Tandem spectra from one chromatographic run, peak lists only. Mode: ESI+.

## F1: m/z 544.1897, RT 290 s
mz = [131.0495,132.0560,135.0441,153.0505,163.0392,164.0412,181.0528,311.0870,312.0963,329.1020,329.2478,330.1011]
RelativeIntensity = [0.66,0.09,0.10,0.07,0.33,0.06,0.24,0.26,0.08,1.00,0.05,0.20]

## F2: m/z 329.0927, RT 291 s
mz = [79.0507,103.0550,107.0513,109.0266,131.0102,131.0488,132.0539,135.0432,136.0475,149.0829,154.0683,163.0408,181.0501,293.1255]
RelativeIntensity = [0.02,0.10,0.09,0.03,0.02,1.00,0.13,0.29,0.05,0.03,0.03,0.15,0.05,0.02]

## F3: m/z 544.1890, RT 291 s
mz = [103.0547,131.0495,132.0563,135.0485,149.0658,163.0417,181.0466,199.0593,245.1281,311.0911,312.0915,329.0992,330.1038,331.1470]
RelativeIntensity = [0.06,0.55,0.12,0.12,0.11,0.23,0.22,0.05,0.06,0.22,0.09,1.00,0.19,0.07]

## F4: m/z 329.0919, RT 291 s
mz = [79.0558,98.0245,103.0549,107.0488,131.0486,132.0494,135.0441,136.0459,137.0510,161.0930,163.0362,163.1023,173.0906,181.0474]
RelativeIntensity = [0.03,0.03,0.11,0.17,1.00,0.12,0.42,0.06,0.03,0.03,0.16,0.03,0.03,0.06]

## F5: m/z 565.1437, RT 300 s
mz = [379.0804,397.0892,409.0918,427.1012,445.1076,457.1127,469.1082,481.1154,493.1145,499.1248,511.1240,529.1307,530.1297,547.1453]
RelativeIntensity = [0.45,0.28,0.89,1.00,0.46,0.48,0.34,0.40,0.41,0.34,0.79,0.69,0.33,0.70]

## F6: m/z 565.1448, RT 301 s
mz = [379.0796,409.0881,427.1005,445.1107,457.1123,469.1117,481.1161,493.1145,499.1248,511.1219,512.1218,529.1302,547.1445,548.1418]
RelativeIntensity = [0.33,0.88,1.00,0.31,0.32,0.32,0.35,0.21,0.27,0.75,0.28,0.70,0.47,0.21]

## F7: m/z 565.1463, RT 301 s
mz = [379.0809,397.0932,409.0911,410.1023,427.1006,457.1154,469.1071,475.1113,481.1107,499.1188,511.1212,512.1230,529.1319,547.1517]
RelativeIntensity = [0.39,0.30,0.83,0.25,1.00,0.37,0.30,0.27,0.35,0.53,0.84,0.25,0.79,0.56]

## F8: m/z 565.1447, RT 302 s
mz = [379.0838,397.0903,409.0897,410.0911,427.1032,428.1044,445.1098,457.1075,469.1077,481.1062,499.1220,511.1233,529.1257,547.1402]
RelativeIntensity = [0.33,0.26,1.00,0.22,0.72,0.31,0.35,0.21,0.27,0.33,0.34,0.71,0.58,0.36]

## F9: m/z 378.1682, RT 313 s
mz = [93.0662,105.0341,107.0841,111.0804,112.0786,135.0816,137.0948,151.0898,163.0748,164.0777,181.0858,182.0838,199.0990,200.0975]
RelativeIntensity = [0.07,0.05,0.06,0.06,0.05,0.11,0.09,0.05,0.54,0.06,1.00,0.11,0.39,0.09]

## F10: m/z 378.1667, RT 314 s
mz = [75.9861,91.0509,97.0344,135.0821,137.0965,145.0614,151.0776,153.0875,163.0762,164.0805,181.0875,182.0852,199.0994,200.1040]
RelativeIntensity = [0.06,0.06,0.05,0.14,0.12,0.05,0.10,0.11,0.38,0.09,1.00,0.18,0.35,0.07]

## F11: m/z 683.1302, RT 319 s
mz = [163.0962,293.1371,331.0814,331.2189,331.2632,332.0848,333.0991,383.0914,507.1034,683.1360]
RelativeIntensity = [0.09,0.06,1.00,0.06,0.06,0.24,0.07,0.05,0.17,0.38]

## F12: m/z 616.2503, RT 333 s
mz = [167.0652,177.0577,181.0862,181.1156,193.0838,193.1272,207.1137,209.0808,210.0897,261.2001,371.1479,403.1675,421.1839,436.1472]
RelativeIntensity = [0.04,0.04,0.13,0.05,0.15,0.05,0.04,1.00,0.15,0.05,0.04,0.05,0.05,0.04]

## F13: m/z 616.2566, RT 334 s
mz = [83.0698,127.0558,149.0560,177.0504,181.0840,193.0872,194.0852,209.0809,210.0803,265.0948,371.1361,390.1225,404.1787,419.2121]
RelativeIntensity = [0.03,0.04,0.10,0.11,0.07,0.14,0.04,1.00,0.26,0.03,0.07,0.03,0.04,0.03]

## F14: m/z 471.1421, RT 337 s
mz = [71.0492,85.0286,86.0299,97.0294,103.0360,111.0449,129.0527,147.0653,163.0391,164.0454,170.0412,181.0468,325.0872,326.1141]
RelativeIntensity = [0.40,0.38,0.04,0.03,0.03,0.03,0.24,0.08,1.00,0.11,0.03,0.04,0.13,0.04]

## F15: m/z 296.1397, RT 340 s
mz = [97.0289,105.0711,119.0848,135.0803,146.0719,163.0751,164.0826,169.0996,171.1169,197.0953,215.1064,225.0927,243.1002,261.1134]
RelativeIntensity = [0.93,0.37,0.41,0.34,0.84,0.74,1.00,0.55,0.34,0.76,0.63,0.50,0.59,0.57]

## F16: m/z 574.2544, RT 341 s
mz = [243.1000,261.1130,262.1200,279.1220,279.2435,280.1240,296.1472]
RelativeIntensity = [0.02,0.38,0.07,1.00,0.02,0.18,0.10]

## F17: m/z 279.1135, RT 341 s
mz = [97.0279,105.0715,117.0687,118.0778,119.0846,135.0790,145.0641,146.0727,149.0587,163.0759,164.0818,169.1003,197.0946,215.1063]
RelativeIntensity = [0.97,0.36,0.25,0.30,0.48,0.29,0.37,1.00,0.24,0.32,0.29,0.65,0.60,0.27]

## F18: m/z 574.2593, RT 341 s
mz = [243.0969,261.1116,262.1173,279.1225,280.1299,296.1480]
RelativeIntensity = [0.03,0.39,0.07,1.00,0.21,0.09]

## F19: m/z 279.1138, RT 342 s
mz = [97.0279,105.0703,117.0700,118.0765,119.0851,121.0639,135.0791,145.0641,146.0719,163.0764,164.0830,169.1015,197.0946,215.1058]
RelativeIntensity = [1.00,0.38,0.30,0.31,0.46,0.25,0.28,0.36,0.96,0.33,0.29,0.70,0.66,0.30]

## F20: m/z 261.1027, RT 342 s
mz = [79.0527,97.0270,105.0707,117.0705,118.0774,119.0863,141.0694,145.0665,146.0730,147.0791,149.0623,164.0824,169.1017,197.0947]
RelativeIntensity = [0.22,0.48,0.47,0.40,0.54,0.49,0.19,0.35,1.00,0.17,0.19,0.19,0.38,0.24]

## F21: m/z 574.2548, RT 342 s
mz = [261.1113,262.1134,279.1230,280.1261,296.1480]
RelativeIntensity = [0.38,0.07,1.00,0.21,0.08]

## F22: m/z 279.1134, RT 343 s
mz = [91.0540,97.0283,105.0692,117.0706,118.0764,119.0850,135.0813,145.0646,146.0721,163.0771,164.0819,169.1005,197.0959,215.1059]
RelativeIntensity = [0.25,0.99,0.37,0.28,0.35,0.56,0.30,0.39,1.00,0.26,0.33,0.65,0.47,0.29]

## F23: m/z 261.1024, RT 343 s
mz = [79.0543,91.0525,97.0276,105.0698,117.0696,118.0766,119.0857,141.0691,145.0648,146.0725,149.0583,154.0776,169.1011,197.0948]
RelativeIntensity = [0.25,0.25,0.45,0.44,0.57,0.57,0.94,0.27,0.35,1.00,0.27,0.31,0.37,0.30]

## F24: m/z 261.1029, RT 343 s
mz = [91.0535,97.0276,105.0692,117.0703,118.0756,119.0855,121.0665,145.0653,146.0725,149.0598,154.0764,159.1165,169.1021,197.0971]
RelativeIntensity = [0.30,0.28,0.44,0.39,0.48,0.50,0.23,0.39,1.00,0.32,0.20,0.20,0.46,0.25]

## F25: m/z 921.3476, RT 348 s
mz = [163.0365,261.1118,279.1207,280.1248,280.1642,296.1473,297.1494,309.1008,325.0956,326.0948,471.1499,472.1568,479.1602,642.2322]
RelativeIntensity = [0.07,0.08,1.00,0.22,0.09,0.34,0.06,0.05,0.28,0.08,0.27,0.08,0.08,0.07]

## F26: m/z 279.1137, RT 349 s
mz = [97.0279,105.0698,117.0693,118.0768,119.0850,121.0640,135.0807,145.0651,146.0726,163.0745,164.0818,169.1011,187.1137,197.0966]
RelativeIntensity = [1.00,0.42,0.30,0.37,0.50,0.24,0.26,0.35,1.00,0.40,0.34,0.69,0.23,0.60]

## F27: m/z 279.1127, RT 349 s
mz = [97.0280,105.0701,117.0701,118.0774,119.0847,121.0636,135.0796,145.0644,146.0717,163.0752,164.0827,169.1013,197.0954,215.1050]
RelativeIntensity = [1.00,0.40,0.37,0.32,0.58,0.27,0.32,0.43,0.97,0.43,0.35,0.61,0.57,0.30]

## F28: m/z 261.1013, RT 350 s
mz = [91.0529,97.0283,105.0686,107.0848,117.0694,118.0766,119.0842,121.0628,145.0653,146.0727,149.0602,154.0747,169.1023,197.0931]
RelativeIntensity = [0.32,0.47,0.49,0.20,0.42,0.46,0.55,0.27,0.42,1.00,0.26,0.37,0.44,0.27]

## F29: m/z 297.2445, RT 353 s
mz = [97.0288,119.0858,146.0723,149.0577,163.0742,164.0827,165.0904,169.0988,180.1750,197.0979,215.1054,225.0908,243.1041,261.1098]
RelativeIntensity = [0.42,0.19,0.36,0.16,0.23,0.33,0.24,0.25,1.00,0.35,0.35,0.19,0.19,0.25]

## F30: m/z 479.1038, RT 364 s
mz = [127.0262,145.0271,163.0397,164.0431,280.0896,287.0466,293.1411,293.7296,316.0359,317.0661,318.0720,325.0937,326.0955]
RelativeIntensity = [0.03,0.03,0.56,0.04,0.03,0.03,0.03,0.03,0.03,1.00,0.10,0.17,0.04]

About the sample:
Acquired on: micrOTOF-Q II
Preparation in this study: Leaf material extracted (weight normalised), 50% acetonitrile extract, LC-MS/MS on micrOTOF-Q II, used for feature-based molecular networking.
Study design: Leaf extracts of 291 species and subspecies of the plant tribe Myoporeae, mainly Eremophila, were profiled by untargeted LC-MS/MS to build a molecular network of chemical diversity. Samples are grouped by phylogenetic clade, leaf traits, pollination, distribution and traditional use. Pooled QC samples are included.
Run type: pooled QC
Data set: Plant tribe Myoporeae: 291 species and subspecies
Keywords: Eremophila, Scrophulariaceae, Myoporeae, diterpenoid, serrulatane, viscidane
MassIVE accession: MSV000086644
